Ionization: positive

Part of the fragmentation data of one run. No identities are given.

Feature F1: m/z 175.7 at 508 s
| m/z | rel. int. |
|---|---|
| 69.0 | 12 |
| 79.2 | 16 |
| 82.9 | 100 |
| 84.9 | 9 |
| 86.2 | 27 |
| 87.1 | 55 |
| 95.0 | 9 |
| 104.7 | 11 |
| 110.0 | 9 |
| 110.9 | 47 |
| 121.8 | 23 |
| 127.9 | 21 |
| 129.8 | 11 |
| 133.1 | 11 |
| 134.1 | 17 |
| 145.9 | 13 |
| 146.6 | 15 |
| 147.8 | 70 |
| 151.7 | 22 |
| 157.1 | 27 |
| 157.9 | 53 |
| 163.2 | 66 |
| 164.0 | 12 |
| 165.6 | 57 |
| 167.0 | 17 |
| 169.9 | 18 |
| 172.0 | 29 |
| 175.8 | 8 |

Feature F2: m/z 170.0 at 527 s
| m/z | rel. int. |
|---|---|
| 107.0 | 9 |
| 124.5 | 3 |
| 125.2 | 6 |
| 133.8 | 5 |
| 134.8 | 62 |
| 142.1 | 7 |
| 151.2 | 7 |
| 151.9 | 100 |
| 152.9 | 67 |
| 169.8 | 60 |

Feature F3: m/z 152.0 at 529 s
| m/z | rel. int. |
|---|---|
| 79.0 | 6 |
| 88.9 | 12 |
| 93.0 | 2 |
| 107.1 | 16 |
| 110.0 | 8 |
| 117.0 | 3 |
| 124.1 | 100 |
| 127.8 | 45 |
| 128.8 | 7 |
| 129.9 | 2 |
| 132.9 | 6 |
| 134.0 | 3 |
| 137.1 | 3 |
| 145.7 | 6 |
| 148.1 | 5 |
| 149.3 | 12 |
| 152.1 | 3 |

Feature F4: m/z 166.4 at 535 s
| m/z | rel. int. |
|---|---|
| 120.0 | 3 |
| 125.1 | 3 |
| 125.8 | 100 |
| 142.0 | 4 |
| 142.6 | 4 |
| 143.6 | 83 |
| 148.9 | 11 |
| 151.1 | 18 |
| 152.2 | 2 |
| 154.3 | 5 |
| 160.9 | 2 |
| 166.6 | 30 |

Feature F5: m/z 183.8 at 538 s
| m/z | rel. int. |
|---|---|
| 69.0 | 3 |
| 85.3 | 4 |
| 104.9 | 3 |
| 107.1 | 4 |
| 119.3 | 4 |
| 123.0 | 5 |
| 141.9 | 42 |
| 142.9 | 15 |
| 146.9 | 3 |
| 148.4 | 2 |
| 153.6 | 3 |
| 155.0 | 4 |
| 157.4 | 3 |
| 158.6 | 4 |
| 159.6 | 100 |
| 160.7 | 14 |
| 165.0 | 32 |
| 166.1 | 18 |
| 167.2 | 4 |
| 171.1 | 11 |
| 171.8 | 2 |
| 177.6 | 4 |
| 178.4 | 4 |
| 179.8 | 7 |
| 180.6 | 6 |
| 183.8 | 14 |

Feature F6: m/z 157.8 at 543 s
| m/z | rel. int. |
|---|---|
| 70.9 | 2 |
| 96.8 | 4 |
| 99.9 | 3 |
| 102.1 | 2 |
| 106.9 | 100 |
| 112.2 | 4 |
| 124.7 | 77 |
| 130.1 | 31 |
| 140.2 | 9 |
| 140.9 | 12 |
| 145.8 | 3 |
| 146.8 | 11 |
| 147.7 | 15 |
| 154.0 | 5 |
| 157.8 | 4 |

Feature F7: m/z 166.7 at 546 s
| m/z | rel. int. |
|---|---|
| 125.0 | 6 |
| 125.8 | 100 |
| 138.9 | 4 |
| 142.3 | 4 |
| 143.6 | 68 |
| 148.8 | 6 |
| 150.9 | 10 |
| 155.0 | 4 |
| 161.5 | 6 |
| 166.5 | 25 |

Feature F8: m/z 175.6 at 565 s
| m/z | rel. int. |
|---|---|
| 60.1 | 13 |
| 73.1 | 8 |
| 87.0 | 52 |
| 96.9 | 11 |
| 105.0 | 11 |
| 113.7 | 8 |
| 118.9 | 7 |
| 121.1 | 6 |
| 129.2 | 6 |
| 129.9 | 10 |
| 130.6 | 16 |
| 132.8 | 9 |
| 133.8 | 49 |
| 144.5 | 12 |
| 147.2 | 15 |
| 147.9 | 93 |
| 151.5 | 73 |
| 157.1 | 83 |
| 157.9 | 58 |
| 158.9 | 9 |
| 162.7 | 67 |
| 163.8 | 100 |
| 165.6 | 55 |
| 169.9 | 30 |
| 170.9 | 14 |
| 172.1 | 98 |
| 173.0 | 19 |
| 175.6 | 63 |

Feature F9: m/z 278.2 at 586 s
| m/z | rel. int. |
|---|---|
| 151.1 | 9 |
| 166.1 | 100 |
| 167.1 | 3 |
| 278.1 | 47 |

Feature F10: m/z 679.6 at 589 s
| m/z | rel. int. |
|---|---|
| 336.0 | 5 |
| 435.2 | 14 |
| 436.1 | 2 |
| 453.6 | 5 |
| 562.1 | 3 |
| 569.6 | 3 |
| 660.9 | 3 |
| 661.5 | 100 |
| 679.5 | 18 |

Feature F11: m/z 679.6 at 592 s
| m/z | rel. int. |
|---|---|
| 208.9 | 3 |
| 435.3 | 16 |
| 436.4 | 5 |
| 452.3 | 3 |
| 471.3 | 2 |
| 661.4 | 100 |
| 662.6 | 4 |
| 679.5 | 26 |

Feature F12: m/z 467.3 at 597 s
| m/z | rel. int. |
|---|---|
| 199.3 | 3 |
| 207.5 | 2 |
| 208.4 | 2 |
| 221.0 | 10 |
| 229.5 | 6 |
| 251.6 | 3 |
| 264.9 | 5 |
| 294.3 | 3 |
| 308.9 | 4 |
| 317.3 | 5 |
| 352.8 | 2 |
| 406.2 | 3 |
| 414.5 | 2 |
| 428.1 | 4 |
| 448.1 | 3 |
| 449.3 | 6 |
| 450.1 | 75 |
| 456.5 | 3 |
| 458.7 | 100 |
| 459.6 | 3 |

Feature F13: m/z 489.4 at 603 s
| m/z | rel. int. |
|---|---|
| 176.9 | 2 |
| 220.8 | 8 |
| 229.7 | 2 |
| 243.0 | 3 |
| 251.3 | 5 |
| 273.4 | 3 |
| 287.0 | 10 |
| 309.1 | 3 |
| 321.9 | 3 |
| 363.0 | 2 |
| 374.1 | 3 |
| 396.6 | 4 |
| 428.1 | 3 |
| 432.2 | 2 |
| 461.9 | 5 |
| 469.8 | 2 |
| 472.3 | 41 |
| 480.9 | 100 |
| 482.1 | 3 |
| 489.2 | 5 |

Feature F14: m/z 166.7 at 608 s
| m/z | rel. int. |
|---|---|
| 110.2 | 3 |
| 125.8 | 100 |
| 142.6 | 7 |
| 143.6 | 77 |
| 148.7 | 2 |
| 151.0 | 6 |
| 152.0 | 2 |
| 160.5 | 2 |
| 161.5 | 6 |
| 164.9 | 3 |
| 166.7 | 32 |

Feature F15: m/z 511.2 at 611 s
| m/z | rel. int. |
|---|---|
| 185.5 | 3 |
| 198.9 | 5 |
| 220.9 | 6 |
| 222.9 | 3 |
| 229.6 | 3 |
| 242.6 | 5 |
| 251.4 | 12 |
| 273.1 | 5 |
| 295.8 | 11 |
| 308.0 | 4 |
| 318.1 | 4 |
| 361.8 | 3 |
| 394.8 | 3 |
| 405.7 | 4 |
| 412.2 | 3 |
| 426.0 | 3 |
| 446.2 | 4 |
| 458.5 | 5 |
| 465.2 | 4 |
| 467.4 | 3 |
| 472.1 | 3 |
| 480.6 | 4 |
| 484.9 | 4 |
| 494.2 | 60 |
| 494.8 | 5 |
| 497.7 | 3 |
| 502.7 | 100 |
| 503.3 | 17 |

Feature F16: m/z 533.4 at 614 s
| m/z | rel. int. |
|---|---|
| 176.8 | 4 |
| 199.1 | 7 |
| 207.5 | 8 |
| 221.1 | 10 |
| 229.3 | 4 |
| 243.0 | 11 |
| 251.4 | 4 |
| 273.5 | 4 |
| 305.0 | 3 |
| 394.0 | 3 |
| 397.1 | 4 |
| 458.7 | 5 |
| 466.7 | 3 |
| 472.3 | 6 |
| 481.2 | 6 |
| 492.6 | 2 |
| 502.7 | 6 |
| 503.9 | 2 |
| 515.3 | 2 |
| 516.3 | 54 |
| 521.4 | 2 |
| 524.8 | 100 |
| 533.3 | 8 |

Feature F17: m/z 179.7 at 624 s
| m/z | rel. int. |
|---|---|
| 75.3 | 2 |
| 98.3 | 4 |
| 106.8 | 9 |
| 120.7 | 4 |
| 129.9 | 10 |
| 132.1 | 3 |
| 137.0 | 6 |
| 140.9 | 4 |
| 149.1 | 4 |
| 151.7 | 3 |
| 156.4 | 6 |
| 161.0 | 8 |
| 162.1 | 18 |
| 162.9 | 100 |
| 165.0 | 10 |

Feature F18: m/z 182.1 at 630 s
| m/z | rel. int. |
|---|---|
| 56.9 | 9 |
| 111.1 | 3 |
| 118.6 | 2 |
| 126.1 | 14 |
| 127.6 | 5 |
| 129.8 | 9 |
| 138.8 | 4 |
| 140.6 | 2 |
| 145.1 | 10 |
| 146.4 | 16 |
| 153.2 | 7 |
| 154.0 | 100 |
| 154.8 | 16 |
| 160.0 | 4 |
| 162.5 | 5 |
| 163.5 | 9 |
| 164.6 | 4 |
| 166.6 | 4 |
| 173.3 | 25 |
| 174.3 | 94 |
| 180.5 | 5 |

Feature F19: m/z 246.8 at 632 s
| m/z | rel. int. |
|---|---|
| 106.8 | 3 |
| 214.9 | 3 |
| 217.9 | 19 |
| 218.7 | 100 |
| 234.7 | 6 |
| 235.9 | 15 |
| 236.6 | 24 |
| 240.6 | 4 |
| 241.7 | 29 |
| 246.6 | 4 |

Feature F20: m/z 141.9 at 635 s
| m/z | rel. int. |
|---|---|
| 99.6 | 3 |
| 100.9 | 8 |
| 114.1 | 3 |
| 122.9 | 4 |
| 123.7 | 3 |
| 129.3 | 4 |
| 130.1 | 100 |
| 131.8 | 3 |
| 132.8 | 2 |
| 135.5 | 2 |
| 136.3 | 4 |
| 137.4 | 3 |
| 138.4 | 24 |
| 139.1 | 25 |
| 141.9 | 58 |

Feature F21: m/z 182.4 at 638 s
| m/z | rel. int. |
|---|---|
| 102.7 | 3 |
| 107.8 | 4 |
| 112.1 | 2 |
| 119.0 | 4 |
| 121.1 | 3 |
| 124.5 | 5 |
| 125.9 | 20 |
| 127.1 | 6 |
| 130.1 | 10 |
| 138.1 | 3 |
| 139.7 | 3 |
| 141.7 | 6 |
| 146.4 | 13 |
| 147.1 | 2 |
| 152.3 | 2 |
| 153.1 | 6 |
| 154.1 | 100 |
| 159.3 | 3 |
| 160.0 | 2 |
| 162.2 | 2 |
| 163.8 | 18 |
| 165.0 | 7 |
| 168.8 | 2 |
| 174.1 | 81 |
| 174.9 | 7 |
| 179.1 | 2 |
| 180.1 | 3 |
| 182.6 | 9 |

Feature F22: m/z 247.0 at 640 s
| m/z | rel. int. |
|---|---|
| 106.8 | 7 |
| 174.7 | 3 |
| 192.7 | 5 |
| 201.2 | 2 |
| 215.0 | 2 |
| 217.9 | 12 |
| 218.7 | 100 |
| 234.9 | 8 |
| 235.6 | 5 |
| 236.3 | 31 |
| 236.9 | 6 |
| 238.4 | 3 |
| 241.8 | 19 |
| 242.7 | 3 |

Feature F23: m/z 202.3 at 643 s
| m/z | rel. int. |
|---|---|
| 88.1 | 4 |
| 95.4 | 6 |
| 108.0 | 20 |
| 114.4 | 8 |
| 126.1 | 4 |
| 139.0 | 11 |
| 145.1 | 4 |
| 150.6 | 6 |
| 156.5 | 6 |
| 159.0 | 4 |
| 161.0 | 26 |
| 167.2 | 5 |
| 170.6 | 5 |
| 173.7 | 33 |
| 174.9 | 7 |
| 175.6 | 4 |
| 178.2 | 55 |
| 178.8 | 100 |
| 181.0 | 5 |
| 184.1 | 84 |
| 185.0 | 26 |
| 187.0 | 4 |
| 187.9 | 7 |
| 189.6 | 12 |
| 191.6 | 18 |
| 192.7 | 32 |
| 193.4 | 4 |
| 196.6 | 4 |

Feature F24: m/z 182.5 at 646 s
| m/z | rel. int. |
|---|---|
| 98.1 | 3 |
| 102.4 | 2 |
| 126.0 | 6 |
| 127.4 | 7 |
| 140.6 | 6 |
| 141.8 | 8 |
| 146.3 | 18 |
| 152.5 | 3 |
| 154.1 | 55 |
| 154.8 | 4 |
| 159.6 | 10 |
| 164.9 | 10 |
| 166.5 | 9 |
| 168.6 | 6 |
| 172.9 | 5 |
| 173.7 | 24 |
| 174.3 | 100 |
| 175.3 | 3 |
| 182.5 | 2 |

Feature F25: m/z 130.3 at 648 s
| m/z | rel. int. |
|---|---|
| 41.0 | 8 |
| 57.0 | 29 |
| 73.2 | 7 |
| 74.0 | 100 |
| 79.2 | 15 |
| 86.1 | 20 |
| 88.1 | 6 |
| 96.6 | 4 |
| 111.5 | 4 |
| 112.9 | 5 |
| 114.8 | 9 |
| 126.2 | 5 |
| 128.4 | 4 |

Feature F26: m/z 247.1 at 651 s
| m/z | rel. int. |
|---|---|
| 98.3 | 2 |
| 107.0 | 10 |
| 174.7 | 2 |
| 185.7 | 3 |
| 192.4 | 3 |
| 200.9 | 3 |
| 215.1 | 2 |
| 217.7 | 3 |
| 218.7 | 100 |
| 219.7 | 3 |
| 228.2 | 4 |
| 229.3 | 2 |
| 232.1 | 4 |
| 233.6 | 3 |
| 235.2 | 7 |
| 236.4 | 22 |
| 237.0 | 2 |
| 241.7 | 22 |
| 246.9 | 2 |

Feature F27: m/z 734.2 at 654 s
| m/z | rel. int. |
|---|---|
| 240.0 | 30 |
| 253.9 | 94 |
| 256.0 | 12 |
| 372.2 | 16 |
| 406.6 | 16 |
| 417.2 | 26 |
| 492.5 | 12 |
| 542.2 | 15 |
| 543.7 | 20 |
| 558.1 | 36 |
| 595.2 | 25 |
| 623.5 | 16 |
| 646.4 | 23 |
| 658.4 | 13 |
| 663.6 | 16 |
| 666.1 | 11 |
| 672.5 | 30 |
| 674.0 | 45 |
| 681.8 | 35 |
| 688.0 | 19 |
| 689.3 | 23 |
| 690.1 | 61 |
| 694.7 | 12 |
| 705.6 | 13 |
| 708.0 | 15 |
| 712.3 | 100 |
| 715.9 | 59 |
| 717.2 | 61 |

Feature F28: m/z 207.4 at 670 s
| m/z | rel. int. |
|---|---|
| 105.1 | 12 |
| 106.3 | 4 |
| 121.9 | 100 |
| 123.0 | 66 |
| 130.1 | 4 |
| 132.9 | 7 |
| 144.9 | 7 |
| 146.0 | 2 |
| 149.1 | 3 |
| 150.9 | 12 |
| 184.8 | 8 |
| 188.2 | 3 |
| 203.8 | 4 |
| 204.8 | 4 |

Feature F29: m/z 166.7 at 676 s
| m/z | rel. int. |
|---|---|
| 125.8 | 100 |
| 142.5 | 12 |
| 143.1 | 14 |
| 143.7 | 60 |
| 151.1 | 7 |
| 161.1 | 4 |
| 166.7 | 35 |

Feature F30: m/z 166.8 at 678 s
| m/z | rel. int. |
|---|---|
| 122.2 | 3 |
| 125.1 | 7 |
| 125.8 | 100 |
| 138.8 | 2 |
| 143.0 | 13 |
| 143.7 | 77 |
| 148.8 | 6 |
| 151.1 | 16 |
| 161.3 | 14 |
| 166.6 | 43 |

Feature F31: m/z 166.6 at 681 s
| m/z | rel. int. |
|---|---|
| 124.2 | 4 |
| 125.8 | 100 |
| 142.7 | 11 |
| 143.6 | 81 |
| 149.2 | 3 |
| 151.2 | 3 |
| 160.8 | 5 |
| 162.8 | 5 |
| 166.6 | 47 |

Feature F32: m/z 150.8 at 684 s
| m/z | rel. int. |
|---|---|
| 83.1 | 2 |
| 88.9 | 12 |
| 105.0 | 3 |
| 106.0 | 5 |
| 106.8 | 3 |
| 110.0 | 17 |
| 117.0 | 3 |
| 123.5 | 4 |
| 127.1 | 5 |
| 127.7 | 100 |
| 129.0 | 4 |
| 131.8 | 3 |
| 132.9 | 9 |
| 134.1 | 6 |
| 137.3 | 2 |
| 138.7 | 9 |
| 143.4 | 3 |
| 145.1 | 3 |
| 145.7 | 12 |
| 147.1 | 3 |
| 150.9 | 37 |

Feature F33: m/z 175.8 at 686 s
| m/z | rel. int. |
|---|---|
| 59.1 | 6 |
| 84.1 | 4 |
| 87.0 | 59 |
| 101.7 | 12 |
| 112.9 | 4 |
| 115.3 | 10 |
| 120.2 | 17 |
| 125.1 | 5 |
| 129.8 | 17 |
| 130.9 | 17 |
| 131.6 | 8 |
| 133.0 | 9 |
| 134.0 | 10 |
| 134.8 | 10 |
| 143.8 | 7 |
| 146.6 | 13 |
| 147.8 | 77 |
| 154.3 | 5 |
| 156.1 | 4 |
| 157.1 | 24 |
| 157.9 | 100 |
| 160.6 | 40 |
| 163.2 | 70 |
| 165.6 | 16 |
| 167.3 | 14 |
| 169.7 | 14 |
| 172.0 | 7 |
| 175.9 | 47 |

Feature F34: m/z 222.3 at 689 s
| m/z | rel. int. |
|---|---|
| 83.0 | 15 |
| 88.0 | 32 |
| 119.0 | 51 |
| 122.1 | 54 |
| 123.0 | 19 |
| 132.8 | 14 |
| 137.1 | 20 |
| 137.9 | 24 |
| 141.9 | 12 |
| 149.2 | 19 |
| 158.3 | 13 |
| 160.9 | 34 |
| 162.8 | 32 |
| 166.8 | 15 |
| 177.2 | 30 |
| 178.1 | 86 |
| 180.1 | 18 |
| 180.9 | 28 |
| 192.8 | 25 |
| 194.5 | 18 |
| 199.1 | 25 |
| 204.1 | 100 |
| 204.9 | 21 |
| 209.5 | 24 |
| 210.2 | 35 |
| 218.2 | 12 |
| 218.9 | 12 |
| 222.1 | 81 |

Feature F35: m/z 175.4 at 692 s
| m/z | rel. int. |
|---|---|
| 86.2 | 9 |
| 86.9 | 32 |
| 88.1 | 14 |
| 94.7 | 15 |
| 107.9 | 12 |
| 110.1 | 11 |
| 119.3 | 36 |
| 130.0 | 27 |
| 130.8 | 28 |
| 132.2 | 11 |
| 133.8 | 32 |
| 137.7 | 10 |
| 146.1 | 24 |
| 147.9 | 80 |
| 151.6 | 42 |
| 153.7 | 21 |
| 156.1 | 19 |
| 157.0 | 45 |
| 158.1 | 28 |
| 160.9 | 11 |
| 162.4 | 52 |
| 163.4 | 73 |
| 165.6 | 73 |
| 168.0 | 10 |
| 169.9 | 23 |
| 171.0 | 9 |
| 171.6 | 100 |
| 172.3 | 21 |

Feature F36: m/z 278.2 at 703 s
| m/z | rel. int. |
|---|---|
| 151.1 | 7 |
| 166.1 | 100 |
| 167.1 | 2 |
| 188.5 | 2 |
| 278.1 | 46 |

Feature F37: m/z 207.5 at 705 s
| m/z | rel. int. |
|---|---|
| 105.3 | 7 |
| 106.1 | 4 |
| 109.1 | 2 |
| 122.0 | 60 |
| 123.0 | 100 |
| 123.9 | 4 |
| 138.0 | 3 |
| 145.9 | 3 |
| 149.1 | 8 |
| 162.9 | 4 |
| 163.8 | 4 |
| 171.9 | 3 |
| 179.1 | 2 |
| 183.7 | 4 |
| 184.7 | 12 |
| 188.7 | 5 |
| 192.1 | 2 |
| 197.7 | 2 |
| 201.8 | 3 |
| 207.8 | 14 |

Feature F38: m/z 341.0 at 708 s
| m/z | rel. int. |
|---|---|
| 110.9 | 6 |
| 153.0 | 14 |
| 154.2 | 8 |
| 155.9 | 7 |
| 166.9 | 2 |
| 168.5 | 3 |
| 170.0 | 17 |
| 171.0 | 25 |
| 172.1 | 5 |
| 173.3 | 3 |
| 188.1 | 5 |
| 227.2 | 4 |
| 268.6 | 4 |
| 270.1 | 3 |
| 287.1 | 4 |
| 288.1 | 8 |
| 289.0 | 3 |
| 296.0 | 3 |
| 297.1 | 3 |
| 298.7 | 2 |
| 305.2 | 20 |
| 306.1 | 10 |
| 307.0 | 4 |
| 311.5 | 2 |
| 322.0 | 15 |
| 323.1 | 100 |
| 324.0 | 26 |
| 341.2 | 7 |

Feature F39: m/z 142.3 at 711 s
| m/z | rel. int. |
|---|---|
| 82.8 | 3 |
| 97.0 | 7 |
| 98.3 | 2 |
| 100.9 | 3 |
| 102.0 | 20 |
| 114.2 | 2 |
| 115.1 | 10 |
| 119.7 | 26 |
| 120.3 | 2 |
| 123.1 | 4 |
| 124.7 | 22 |
| 125.9 | 3 |
| 130.1 | 74 |
| 131.0 | 4 |
| 133.0 | 2 |
| 134.5 | 3 |
| 138.2 | 20 |
| 139.0 | 47 |
| 141.9 | 100 |

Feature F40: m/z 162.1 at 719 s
| m/z | rel. int. |
|---|---|
| 57.0 | 3 |
| 70.9 | 2 |
| 84.4 | 3 |
| 85.2 | 4 |
| 105.1 | 5 |
| 120.0 | 2 |
| 134.2 | 25 |
| 137.8 | 2 |
| 140.3 | 3 |
| 144.0 | 100 |
| 145.2 | 5 |
| 149.8 | 59 |
| 150.8 | 27 |
| 152.2 | 3 |
| 153.6 | 8 |
| 155.0 | 17 |
| 156.2 | 15 |
| 158.2 | 34 |
| 159.0 | 89 |
| 160.1 | 22 |
| 161.8 | 96 |

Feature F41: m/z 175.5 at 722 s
| m/z | rel. int. |
|---|---|
| 85.1 | 11 |
| 87.0 | 45 |
| 91.1 | 10 |
| 98.0 | 7 |
| 118.9 | 17 |
| 129.1 | 21 |
| 130.7 | 19 |
| 133.6 | 51 |
| 134.6 | 21 |
| 142.9 | 6 |
| 147.0 | 33 |
| 148.0 | 72 |
| 151.6 | 34 |
| 152.5 | 16 |
| 155.7 | 7 |
| 156.9 | 24 |
| 158.0 | 100 |
| 158.9 | 7 |
| 160.8 | 12 |
| 162.1 | 23 |
| 163.2 | 68 |
| 164.3 | 12 |
| 165.8 | 61 |
| 169.7 | 11 |
| 170.8 | 29 |
| 171.7 | 31 |
| 172.6 | 81 |
| 175.3 | 22 |

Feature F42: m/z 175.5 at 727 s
| m/z | rel. int. |
|---|---|
| 60.1 | 3 |
| 84.7 | 5 |
| 87.1 | 11 |
| 100.6 | 8 |
| 119.0 | 13 |
| 121.4 | 8 |
| 130.2 | 13 |
| 132.1 | 7 |
| 133.0 | 26 |
| 133.9 | 8 |
| 139.2 | 6 |
| 146.9 | 22 |
| 148.0 | 100 |
| 151.7 | 8 |
| 152.7 | 5 |
| 155.5 | 6 |
| 156.9 | 48 |
| 157.9 | 19 |
| 159.1 | 4 |
| 160.9 | 4 |
| 162.8 | 38 |
| 163.7 | 46 |
| 165.1 | 12 |
| 165.9 | 14 |
| 169.9 | 5 |
| 170.9 | 8 |
| 172.2 | 65 |
| 175.5 | 48 |

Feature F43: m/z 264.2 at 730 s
| m/z | rel. int. |
|---|---|
| 137.1 | 7 |
| 151.3 | 2 |
| 152.1 | 100 |
| 153.1 | 4 |
| 192.5 | 5 |
| 219.0 | 4 |
| 234.5 | 4 |
| 240.7 | 2 |
| 257.8 | 3 |
| 259.7 | 4 |
| 264.2 | 19 |

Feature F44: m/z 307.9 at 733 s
| m/z | rel. int. |
|---|---|
| 95.2 | 2 |
| 105.1 | 4 |
| 133.2 | 2 |
| 150.2 | 3 |
| 170.7 | 3 |
| 195.9 | 2 |
| 211.6 | 2 |
| 219.2 | 31 |
| 220.1 | 3 |
| 228.9 | 4 |
| 234.3 | 3 |
| 250.6 | 2 |
| 257.5 | 4 |
| 259.4 | 4 |
| 268.7 | 3 |
| 272.9 | 5 |
| 274.8 | 2 |
| 289.2 | 14 |
| 290.1 | 19 |
| 291.0 | 100 |
| 297.1 | 2 |
| 301.4 | 3 |
| 302.4 | 4 |

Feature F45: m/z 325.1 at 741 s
| m/z | rel. int. |
|---|---|
| 170.9 | 3 |
| 175.0 | 3 |
| 207.0 | 2 |
| 236.9 | 7 |
| 245.2 | 3 |
| 253.3 | 2 |
| 255.1 | 15 |
| 272.2 | 40 |
| 273.0 | 22 |
| 290.1 | 100 |
| 290.9 | 6 |
| 305.7 | 2 |
| 307.1 | 25 |
| 308.1 | 46 |
| 325.4 | 4 |

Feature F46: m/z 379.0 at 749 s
| m/z | rel. int. |
|---|---|
| 132.7 | 7 |
| 149.1 | 42 |
| 150.2 | 13 |
| 155.1 | 6 |
| 161.0 | 6 |
| 176.9 | 6 |
| 184.8 | 5 |
| 207.3 | 4 |
| 220.7 | 6 |
| 228.8 | 5 |
| 239.0 | 20 |
| 249.6 | 4 |
| 257.1 | 9 |
| 268.0 | 9 |
| 283.0 | 6 |
| 296.6 | 5 |
| 321.1 | 7 |
| 322.2 | 4 |
| 323.9 | 9 |
| 325.1 | 5 |
| 332.6 | 5 |
| 335.1 | 16 |
| 343.2 | 9 |
| 350.4 | 12 |
| 360.1 | 7 |
| 361.2 | 24 |
| 362.1 | 8 |
| 379.2 | 100 |

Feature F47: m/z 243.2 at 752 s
| m/z | rel. int. |
|---|---|
| 82.8 | 7 |
| 100.9 | 9 |
| 136.9 | 9 |
| 154.1 | 16 |
| 162.8 | 17 |
| 172.9 | 17 |
| 185.0 | 7 |
| 187.9 | 9 |
| 189.1 | 10 |
| 189.8 | 7 |
| 197.0 | 32 |
| 198.3 | 55 |
| 199.1 | 12 |
| 201.6 | 17 |
| 207.2 | 22 |
| 207.9 | 11 |
| 210.9 | 15 |
| 214.3 | 7 |
| 215.3 | 10 |
| 219.8 | 22 |
| 220.7 | 21 |
| 224.4 | 66 |
| 225.1 | 100 |
| 226.1 | 87 |
| 227.4 | 15 |
| 231.9 | 8 |
| 232.8 | 16 |
| 234.7 | 11 |

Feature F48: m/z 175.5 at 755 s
| m/z | rel. int. |
|---|---|
| 57.1 | 5 |
| 87.0 | 23 |
| 88.0 | 7 |
| 100.9 | 5 |
| 117.0 | 7 |
| 129.7 | 7 |
| 130.6 | 14 |
| 131.9 | 6 |
| 133.3 | 21 |
| 134.0 | 23 |
| 138.0 | 5 |
| 142.7 | 6 |
| 147.5 | 68 |
| 148.9 | 9 |
| 151.6 | 11 |
| 152.5 | 4 |
| 155.5 | 4 |
| 156.7 | 24 |
| 158.0 | 23 |
| 159.0 | 16 |
| 160.9 | 12 |
| 163.0 | 100 |
| 164.1 | 7 |
| 165.6 | 43 |
| 170.4 | 27 |
| 171.5 | 29 |
| 172.2 | 14 |
| 173.9 | 43 |

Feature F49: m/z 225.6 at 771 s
| m/z | rel. int. |
|---|---|
| 105.1 | 25 |
| 109.8 | 11 |
| 137.6 | 9 |
| 147.1 | 12 |
| 154.8 | 9 |
| 158.2 | 17 |
| 159.0 | 10 |
| 160.8 | 28 |
| 164.5 | 11 |
| 165.7 | 27 |
| 166.9 | 22 |
| 169.1 | 9 |
| 179.0 | 37 |
| 180.1 | 52 |
| 181.0 | 30 |
| 183.8 | 43 |
| 189.1 | 33 |
| 196.3 | 23 |
| 197.1 | 9 |
| 197.9 | 12 |
| 198.8 | 15 |
| 201.6 | 19 |
| 207.1 | 98 |
| 208.0 | 35 |
| 209.2 | 55 |
| 215.5 | 13 |
| 222.8 | 26 |
| 225.4 | 100 |

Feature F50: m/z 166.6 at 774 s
| m/z | rel. int. |
|---|---|
| 110.9 | 3 |
| 125.0 | 9 |
| 125.8 | 100 |
| 142.7 | 4 |
| 143.6 | 74 |
| 151.0 | 14 |
| 154.7 | 3 |
| 161.6 | 5 |
| 163.1 | 4 |
| 163.9 | 5 |
| 166.6 | 84 |

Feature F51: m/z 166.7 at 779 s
| m/z | rel. int. |
|---|---|
| 125.0 | 2 |
| 125.8 | 100 |
| 139.6 | 3 |
| 142.3 | 3 |
| 143.6 | 66 |
| 148.2 | 3 |
| 149.2 | 2 |
| 151.0 | 10 |
| 161.2 | 8 |
| 166.6 | 71 |
